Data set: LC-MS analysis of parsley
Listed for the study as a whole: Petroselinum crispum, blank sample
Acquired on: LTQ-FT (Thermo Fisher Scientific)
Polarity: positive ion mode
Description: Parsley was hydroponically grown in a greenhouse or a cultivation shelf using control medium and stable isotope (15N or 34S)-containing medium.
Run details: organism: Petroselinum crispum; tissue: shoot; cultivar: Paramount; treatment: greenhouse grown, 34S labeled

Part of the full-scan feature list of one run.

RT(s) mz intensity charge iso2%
582 526.211 1.3e5 - -
588 581.627 1.3e5 - -
592 581.599 1.5e5 - -
593 280.993 2.6e5 - -
593 213.018 1.8e5 - -
595 265.015 2.3e5 1 23
595 581.620 1.4e5 - -
595 526.228 1.3e5 - -
597 581.609 1.5e5 - -
597 526.218 1.4e5 - -
597 650.033 1.3e5 - -
599 257.977 1.7e5 1 -
601 213.018 1.4e5 - -
649 458.770 3.4e5 - -
649 542.731 3.3e5 1 47
649 626.693 2.6e5 1 57
649 710.654 1.9e5 1 66
651 460.768 1.4e5 - -
651 794.616 1.4e5 1 82
651 206.886 1.3e5 - -
659 550.684 1.4e5 1 44
659 466.722 1.3e5 - -
659 382.761 1.3e5 - -
659 298.799 1.2e5 - -
661 634.646 1.2e5 1 51
667 206.885 1.7e5 - -
688 290.847 9.1e5 1 24
688 374.808 8.2e5 1 32
688 458.770 8.0e5 1 41
688 542.731 7.5e5 1 45
688 626.693 6.2e5 1 56
688 710.654 4.0e5 1 66
688 794.616 2.8e5 - -
688 206.886 2.4e5 - -
688 796.614 2.3e5 - -
688 878.578 2.0e5 1 76
696 302.988 1.4e5 - -
701 381.079 1.6e5 1 -
705 331.101 1.3e5 - -
711 293.145 2.4e6 1 1
711 585.283 3.7e5 2 -
711 147.076 2.2e5 - -
713 330.142 1.4e5 - -
715 147.076 4.3e5 1 -
718 526.208 1.2e5 - -
719 489.192 5.0e5 1 -
719 581.588 1.3e5 - -
719 526.201 1.2e5 - -
723 581.594 1.2e5 - -
725 490.176 4.4e5 1 5
725 148.060 2.7e5 - -
725 258.110 2.0e5 - -
727 652.228 2.4e5 1 -
729 492.191 4.2e5 1 -
729 148.060 2.5e5 - -
732 330.139 1.6e5 1 -
734 183.086 2.6e5 1 -
738 183.086 5.8e5 1 2
742 221.042 1.7e5 1 7
744 365.165 9.2e5 1 3
744 183.086 6.4e5 1 1
746 183.086 7.1e5 1 1
748 383.095 3.8e5 1 7
748 362.165 1.7e5 1 -
748 727.226 1.3e5 1 -
750 345.139 3.1e5 1 -
750 689.270 2.1e5 1 -
752 652.229 1.6e5 1 6
752 360.150 1.3e5 - -
752 507.192 1.2e5 1 -
754 362.165 1.7e5 1 -
756 543.132 6.9e5 1 6
756 522.202 3.8e5 1 4
756 525.202 3.1e5 1 6
756 1047.300 2.4e5 1 13
756 887.263 1.8e5 1 10
756 885.247 1.5e5 1 -
756 649.218 1.3e5 1 9
758 325.113 6.4e5 1 -
758 685.239 5.9e5 1 7
758 687.254 5.0e5 1 -
758 667.229 2.6e5 1 -
762 657.244 2.0e5 1 -
765 353.084 1.5e5 1 10
767 183.086 1.9e5 - -
771 183.086 1.8e5 - -
779 255.097 1.3e5 1 -
784 286.092 1.5e6 1 1
784 685.239 1.7e5 - -
786 487.166 3.3e5 1 3
786 505.176 1.4e5 1 5
788 325.112 2.5e6 1 1
788 458.187 5.2e5 1 3
788 649.218 4.9e5 1 5
788 343.123 3.2e5 - -
790 381.079 1.2e6 1 6
790 342.139 1.5e5 - -
790 490.177 1.5e5 1 -
790 388.181 1.3e5 1 -
790 363.069 1.2e5 1 10
